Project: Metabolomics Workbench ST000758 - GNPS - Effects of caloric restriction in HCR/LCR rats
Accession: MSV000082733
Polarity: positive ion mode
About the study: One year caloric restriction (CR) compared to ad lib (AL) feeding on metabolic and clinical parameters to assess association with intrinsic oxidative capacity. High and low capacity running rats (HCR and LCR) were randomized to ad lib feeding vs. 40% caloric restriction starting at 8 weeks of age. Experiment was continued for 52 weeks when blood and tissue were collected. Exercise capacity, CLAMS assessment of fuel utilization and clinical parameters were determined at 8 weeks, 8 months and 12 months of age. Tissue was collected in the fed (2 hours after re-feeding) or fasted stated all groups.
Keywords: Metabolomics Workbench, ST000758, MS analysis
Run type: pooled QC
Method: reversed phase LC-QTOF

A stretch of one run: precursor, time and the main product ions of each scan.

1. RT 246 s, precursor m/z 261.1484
81.0724  28, 98.9765  999, 99.9806  351, 140.0004  222, 140.0065  111, 141.0078  911, 158.9963  533, 159.0343  178, 159.9999  257, 160.0377  158, 178.0736  125, 226.1733  377

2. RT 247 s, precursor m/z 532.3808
81.0723  48, 111.1151  34, 119.0886  70, 120.0909  35, 171.1054  31, 219.1708  35, 249.0116  38, 249.0213  84, 259.1511  86, 280.9752  54, 313.2780  231, 325.3123  142, 329.2079  44, 333.3069  44, 352.3061  45, 353.3036  288, 370.3302  385, 371.2368  62, 399.2625  48, 412.2819  32, 413.2938  238, 497.3755  95, 497.4004  107, 515.3290  121, 515.3606  151, 515.3866  36, 515.4091  230, 532.3853  999

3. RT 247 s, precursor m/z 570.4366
133.0656  58, 133.0852  12, 177.0908  551, 255.2325  21, 298.2719  15, 371.2094  163, 489.4670  102, 507.4805  30, 517.4360  22, 517.4636  95, 535.4568  12, 535.4739  62, 553.4268  15, 553.4828  101, 568.6102  11, 570.4352  999

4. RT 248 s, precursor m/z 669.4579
203.1497  29, 219.1727  999, 279.0931  329, 279.1317  20, 295.2267  21, 413.2700  33, 484.2515  63, 540.3042  32, 571.3125  29, 580.4606  29, 596.3712  130, 609.1053  40, 652.4399  21, 669.4622  627

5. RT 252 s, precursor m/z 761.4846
179.1064  42, 203.1429  20, 219.1741  894, 688.3987  32, 744.4568  109, 761.4836  999

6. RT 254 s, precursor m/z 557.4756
177.1080  157, 226.0367  71, 268.0148  77, 279.2588  118, 351.2620  265, 358.0594  156, 371.2256  136, 372.2327  250, 374.0967  240, 401.4132  95, 411.1752  72, 413.2556  72, 413.2769  312, 415.2635  120, 419.4319  435, 437.2797  74, 437.4329  999, 462.3178  101, 465.4199  280, 465.4409  153, 469.2658  179, 497.2094  132, 497.2896  368, 497.3242  132, 501.2495  211, 522.4514  270, 531.2714  82, 539.4727  384

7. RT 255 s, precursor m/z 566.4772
88.1126  229, 102.1297  9, 121.1039  10, 133.0975  11, 147.1146  17, 149.0252  9, 161.1402  8, 173.0778  8, 184.0818  8, 199.1477  9, 205.1960  9, 287.2414  13, 369.3511  371, 375.2657  9, 391.2937  9, 401.9803  9, 415.2837  9, 479.3774  61, 506.1698  14, 506.2095  10, 513.4291  14, 531.4522  53, 531.4894  11, 548.3701  103, 548.3940  18, 548.4149  11, 549.4526  33, 566.4816  999

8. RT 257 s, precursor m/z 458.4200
88.0740  23, 88.1131  979, 89.0596  23, 133.0929  28, 156.0340  31, 167.1058  24, 173.0425  160, 174.0511  24, 180.9823  58, 285.1695  127, 286.1702  174, 398.2970  999, 416.3042  420, 423.4384  88, 441.2656  181, 441.3351  90, 441.3738  129, 458.4179  825

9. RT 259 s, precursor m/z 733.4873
149.0243  95, 151.1099  12, 163.1040  50, 219.1795  115, 305.1779  51, 386.1642  77, 391.2969  58, 397.2845  19, 397.2986  39, 398.3022  65, 416.3115  60, 492.2121  562, 509.2711  110, 548.2690  259, 604.3401  451, 609.4528  72, 635.3206  74, 660.3980  167, 673.2192  25, 673.3155  177, 715.3945  26, 733.4913  999

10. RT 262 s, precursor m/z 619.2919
117.0070  20, 320.1973  15, 361.1545  43, 392.9123  22, 478.3320  23, 533.2070  15, 563.2228  20, 589.2822  175, 617.5596  16, 619.2947  999

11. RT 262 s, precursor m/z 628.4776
119.0870  35, 133.0659  27, 135.0791  8, 177.0911  330, 223.0604  48, 266.9971  21, 281.0487  46, 297.0775  21, 311.2340  7, 341.0190  20, 355.0694  140, 371.1005  162, 415.2324  71, 429.0941  23, 445.1245  65, 480.1611  9, 485.3281  7, 485.3481  18, 593.1624  25, 611.4326  150, 611.4667  40, 626.1702  10, 628.4766  999

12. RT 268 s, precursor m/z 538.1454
147.0632  22, 207.0334  285, 209.0190  24, 221.0865  31, 223.0634  999, 225.0430  262, 266.9962  20, 281.0502  846, 283.6878  21, 297.0847  127, 299.0643  284, 326.9642  22, 431.0711  32, 503.1006  180, 505.1203  23, 521.1204  480

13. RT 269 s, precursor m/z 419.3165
57.0713  21, 71.0877  270, 85.1046  167, 97.1083  192, 127.1441  125, 149.0238  999, 252.9495  133, 275.1554  92, 275.1706  277, 293.1730  95, 309.2166  49, 360.3295  370, 384.3385  109

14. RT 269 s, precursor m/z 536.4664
85.0283  25, 144.1015  10, 149.0487  23, 221.0862  12, 281.0490  83, 324.9926  15, 326.9561  8, 415.0208  34, 503.1094  127, 519.3627  38, 536.4698  999

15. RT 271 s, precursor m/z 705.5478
184.0719  514, 344.3495  517, 368.3467  68, 368.3735  273, 368.3920  68, 451.3333  226, 601.3143  87, 645.2968  181, 687.5597  93, 705.5526  999

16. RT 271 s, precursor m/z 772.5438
184.0751  113, 279.1946  10, 347.1820  11, 351.2495  11, 379.2959  11, 405.2399  12, 417.3040  16, 417.3703  16, 435.3473  172, 435.4030  10, 476.2613  6, 573.8967  14, 770.0549  7, 772.5430  999

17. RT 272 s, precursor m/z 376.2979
125.0991  105, 130.0800  161, 256.9607  677, 295.2352  323, 341.3107  669, 359.3318  712, 372.2609  407, 374.2712  999, 374.2880  182

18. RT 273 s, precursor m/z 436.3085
98.9744  28, 149.0194  13, 153.0543  22, 254.1426  13, 324.2250  25, 352.2580  12, 372.2627  13, 374.2732  102, 376.2877  583, 376.3362  24, 391.2852  14, 392.2830  12, 394.3023  272, 400.3214  12, 412.3181  13, 418.3137  23, 418.3393  17, 436.3113  999

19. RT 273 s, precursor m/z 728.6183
113.1328  51, 149.0231  400, 167.0337  109, 261.1472  39, 279.1595  110, 391.2837  999, 728.6204  47

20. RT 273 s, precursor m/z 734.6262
173.0391  35, 184.0733  56, 285.1664  125, 303.1743  36, 327.0798  32, 380.2099  21, 396.2935  22, 396.3981  76, 397.2909  999, 397.3932  49, 415.3018  280, 415.3310  22, 627.2578  27, 717.6151  22, 734.6256  519

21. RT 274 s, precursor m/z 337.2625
97.1032  79, 216.9503  471, 217.0386  118, 277.0031  266, 279.0930  667, 319.2953  999

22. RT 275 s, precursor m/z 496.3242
376.2896  360, 394.3010  119, 436.3099  999, 454.3232  49

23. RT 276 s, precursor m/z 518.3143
133.0824  44, 180.9827  296, 360.3236  887, 360.3439  145, 421.3470  157, 421.3644  39, 438.3901  120, 453.3066  82, 476.3118  167, 501.3138  171, 518.3108  999

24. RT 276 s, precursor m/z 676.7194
303.3047  59, 304.3081  58, 321.3161  133, 322.3188  121, 338.3426  999, 339.3461  995

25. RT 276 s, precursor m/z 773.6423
184.0729  56, 338.3422  24, 376.2879  70, 394.2959  45, 419.3150  30, 435.4051  61, 436.3089  999, 436.4029  43, 454.3152  35, 454.3299  28, 773.6431  621

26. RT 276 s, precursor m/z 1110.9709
344.3544  100, 376.2925  26, 394.3036  25, 435.4046  25, 436.3116  953, 454.3228  62, 711.4977  24, 720.4114  27, 772.7156  37, 773.6434  999, 773.7222  31, 1110.9709  676

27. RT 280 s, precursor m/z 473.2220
147.0204  127, 147.1174  44, 159.0211  21, 165.0304  52, 210.9922  42, 229.0017  47, 305.0344  56, 335.1797  25, 361.0966  119, 361.1939  31, 417.1589  999, 473.2221  413

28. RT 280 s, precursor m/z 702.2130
207.0277  33, 223.0636  176, 266.9963  56, 281.0511  153, 285.0032  96, 297.0911  98, 299.0648  39, 338.3414  31, 341.0096  267, 341.0262  126, 355.0700  660, 371.0977  588, 429.0789  114, 429.0909  311, 445.1178  583, 643.2651  144, 644.2864  188, 644.3076  142, 667.1512  176, 667.1804  29, 702.2212  999

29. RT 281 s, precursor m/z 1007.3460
479.0720  9, 479.0836  7, 616.2057  7, 621.3473  9, 643.2822  23, 643.3036  8, 892.3245  11, 895.2319  327, 945.4406  9, 951.2971  227, 1007.3567  999

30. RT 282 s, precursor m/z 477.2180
57.0726  21, 159.0796  27, 213.1635  20, 215.1429  84, 223.0503  126, 243.1730  26, 271.2044  187, 279.1121  265, 305.0329  118, 335.1757  456, 361.0952  340, 417.1587  999, 435.1725  21, 477.2215  29

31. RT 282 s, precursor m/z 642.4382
119.0864  39, 223.0599  38, 224.0534  30, 225.0573  24, 239.2395  29, 281.1194  22, 367.2802  39, 385.2965  83, 397.0537  23, 453.1237  33, 455.1337  44, 457.1327  21, 467.3634  25, 487.3465  62, 505.3524  170, 511.1839  33, 512.1927  147, 513.1940  102, 513.2188  29, 568.2563  74, 569.2542  87, 621.2955  20, 621.3166  29, 624.3260  37, 625.3232  999, 625.4090  293, 642.4363  141

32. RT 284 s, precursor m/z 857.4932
195.0372  13, 219.1725  52, 237.0852  51, 275.0829  70, 318.0911  38, 318.1030  17, 361.0949  73, 579.2553  138, 643.2993  28, 644.2939  14, 762.5164  15, 797.4266  649, 797.4802  49, 840.5237  15, 857.4897  999

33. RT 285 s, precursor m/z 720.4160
83.0876  6, 100.1129  81, 184.0732  98, 185.0768  13, 385.1182  7, 509.1789  5, 547.1356  10, 621.3098  81, 627.3188  6, 660.2550  16, 660.3906  12, 678.2531  9, 678.2646  6, 678.2776  6, 698.2630  11, 702.5609  16, 717.9470  9, 717.9584  6, 720.4125  999

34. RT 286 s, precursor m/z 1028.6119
391.2842  23, 509.1831  52, 565.2450  87, 621.3096  999, 638.3354  353, 1028.6110  114

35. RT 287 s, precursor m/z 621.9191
147.1159  26, 159.0803  30, 205.0414  28, 213.1633  29, 215.1426  79, 216.1466  32, 223.0515  336, 224.0542  84, 241.0620  47, 243.1737  28, 271.2050  170, 272.2085  88, 279.1141  258, 280.1176  107, 297.1242  47, 335.1766  234, 336.1800  132, 377.0915  34, 397.0588  95, 398.0624  43, 433.1533  118, 434.1567  61, 453.1224  346, 454.1258  236, 509.1848  999, 510.1881  874, 565.2469  478, 566.2507  618

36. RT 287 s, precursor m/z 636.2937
133.0859  80, 223.0525  263, 279.1253  29, 280.1201  58, 337.1522  64, 346.8577  32, 453.1107  110, 453.1302  196, 509.1900  735, 510.1749  417, 556.4570  41, 565.2309  137, 565.2567  123, 619.2941  215, 621.3102  999, 622.3024  403

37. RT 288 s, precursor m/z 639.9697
223.0518  54, 224.0548  35, 271.2059  24, 272.2086  35, 279.1140  44, 280.1178  43, 335.1772  40, 336.1807  57, 337.1836  25, 453.1217  37, 454.1259  85, 455.1281  51, 509.1849  81, 510.1884  295, 511.1914  237, 565.2484  27, 566.2505  198, 567.2536  210, 621.3109  23, 622.3130  631, 623.3162  999

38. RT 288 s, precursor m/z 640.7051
223.0516  42, 224.0549  35, 271.2053  21, 272.2087  30, 273.2117  21, 279.1143  36, 280.1177  43, 281.1202  26, 335.1765  30, 336.1802  50, 337.1832  40, 454.1256  68, 455.1285  82, 509.1829  33, 510.1877  193, 511.1904  338, 566.2500  87, 567.2531  323, 621.3139  21, 622.3127  55, 623.3143  999, 624.3221  31

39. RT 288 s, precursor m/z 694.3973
74.0976  82, 184.0749  31, 407.2499  16, 509.1900  26, 579.5345  629, 621.3115  116, 692.2225  13, 694.3993  999

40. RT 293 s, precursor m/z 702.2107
149.0441  26, 184.0723  826, 207.0348  24, 223.0627  121, 267.0019  70, 281.0539  123, 285.0053  21, 297.0813  92, 299.0595  35, 315.0891  50, 341.0158  201, 355.0696  498, 359.0323  39, 371.1017  542, 389.1101  30, 429.0887  335, 445.1198  340, 519.1353  38, 643.2903  176, 644.2948  516, 651.1495  17, 667.1736  142, 671.9060  45, 685.1770  23, 685.2091  60, 700.2633  31, 702.2173  999

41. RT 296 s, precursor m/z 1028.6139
149.0230  28, 391.2851  221, 509.1842  32, 565.2489  82, 621.3107  999, 638.3377  340, 1028.6194  184

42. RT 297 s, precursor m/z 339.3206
57.0724  67, 69.0704  61, 71.0883  85, 72.0826  50, 81.0712  84, 95.0871  105, 97.0999  48, 98.9760  748, 114.9608  105, 123.1160  51, 158.9960  999, 159.0320  158, 177.0052  176, 177.0450  56, 219.0199  458, 219.0535  401, 237.0300  78, 237.0650  55, 249.2560  57, 256.9650  235, 267.2702  405, 278.9522  49, 279.0395  87, 279.0757  169, 321.2395  47, 321.3180  105, 322.2154  59, 322.2506  64

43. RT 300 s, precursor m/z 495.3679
125.0608  89, 153.0531  193, 169.0496  42, 216.9466  21, 251.1616  22, 363.3294  62, 374.9250  43, 374.9431  45, 413.2641  27, 413.2725  106, 414.3778  23, 419.3537  999, 435.3189  23, 495.3678  780

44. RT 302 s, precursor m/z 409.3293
57.0723  47, 71.0875  58, 113.1329  25, 114.1342  30, 149.0229  999, 150.0269  454, 163.0726  49, 165.0916  31, 167.0331  119, 168.0391  47, 191.1077  26, 261.1435  39, 262.1505  44, 265.1822  23, 279.1622  102, 280.1673  132, 379.2699  25, 391.3151  32, 392.2867  861, 409.3316  166

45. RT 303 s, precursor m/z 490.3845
85.0652  32, 100.1119  999, 318.1039  247, 371.2428  401, 410.3532  140, 473.1434  226, 473.3184  226

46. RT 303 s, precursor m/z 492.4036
102.1285  999, 251.0469  161, 307.1109  233, 325.2199  94, 363.1690  614, 419.2283  273, 419.2495  204, 475.2901  313, 475.3056  383

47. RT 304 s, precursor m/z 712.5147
59.0621  28, 88.1126  132, 184.0734  56, 250.1734  26, 365.2303  32, 710.2997  11, 712.5060  999

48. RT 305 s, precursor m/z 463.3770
135.0806  36, 147.0629  75, 167.0696  120, 177.0977  267, 181.0841  83, 189.1275  170, 191.1105  85, 403.3593  248, 430.0858  64, 445.3336  195, 445.3706  999, 445.3957  293, 446.1247  912

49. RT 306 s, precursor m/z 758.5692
184.0736  132, 514.4547  28, 515.4604  44, 638.4578  17, 639.4554  101, 697.5239  43, 698.5306  526, 758.5639  999

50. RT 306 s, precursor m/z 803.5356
184.0724  141, 413.2666  105, 785.5866  999

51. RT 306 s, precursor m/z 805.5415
184.0714  174, 185.0781  63, 219.1747  96, 334.1758  35, 352.1827  40, 352.1951  26, 413.2581  51, 413.2853  43, 414.2668  103, 415.1989  56, 415.2148  56, 415.2745  189, 552.3352  37, 570.3461  38, 622.4913  32, 698.5356  25, 714.4432  42, 732.4597  28, 746.4868  144, 770.5016  149, 775.4764  35, 785.5872  53, 786.6064  71, 787.5918  999, 788.5251  434, 803.8928  36
